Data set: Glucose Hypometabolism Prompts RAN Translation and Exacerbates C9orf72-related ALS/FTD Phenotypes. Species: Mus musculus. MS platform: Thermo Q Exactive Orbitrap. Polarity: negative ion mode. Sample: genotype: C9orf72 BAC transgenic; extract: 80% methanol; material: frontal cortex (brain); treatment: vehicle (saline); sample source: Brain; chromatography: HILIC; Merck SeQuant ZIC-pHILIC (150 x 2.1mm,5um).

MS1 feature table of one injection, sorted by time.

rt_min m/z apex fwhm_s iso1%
10.60 83.025 4.0e4 17 -
10.60 360.118 3.8e4 8 -
10.60 554.119 3.6e4 6 -
10.60 877.158 3.2e4 7 -
10.60 172.062 2.5e4 12 -
10.60 256.236 2.3e4 8 -
10.62 556.165 2.0e5 10 23
10.62 361.045 1.7e5 11 -
10.62 295.078 1.5e5 6 -
10.62 166.044 1.0e5 13 -
10.62 451.086 9.1e4 8 -
10.62 356.103 8.1e4 11 -
10.62 174.992 6.0e4 12 -
10.62 395.013 5.5e4 10 -
10.62 357.068 5.0e4 8 -
10.62 279.997 4.0e4 6 -
10.62 119.030 3.4e4 31 -
10.62 175.061 3.4e4 23 -
10.62 382.100 3.1e4 5 -
10.62 395.064 3.1e4 6 -
10.62 321.046 3.1e4 10 -
10.62 191.010 2.6e4 8 -
10.64 125.900 8.6e4 8 -
10.64 364.985 7.2e4 12 -
10.64 446.152 6.0e4 8 -
10.64 157.087 5.8e4 47 -
10.64 89.047 4.7e4 24 -
10.64 279.000 4.7e4 7 -
10.64 213.026 3.2e4 38 -
10.64 442.962 3.1e4 8 -
10.64 256.991 3.0e4 8 -
10.64 292.031 2.4e4 7 -
10.64 155.008 2.2e4 11 -
10.66 454.171 2.6e5 8 18
10.66 186.038 7.7e4 8 -
10.66 104.038 6.2e4 10 -
10.66 200.056 4.0e4 7 -
10.66 100.040 2.8e4 10 -
10.66 86.025 2.7e4 16 -
10.68 364.130 3.7e5 8 14
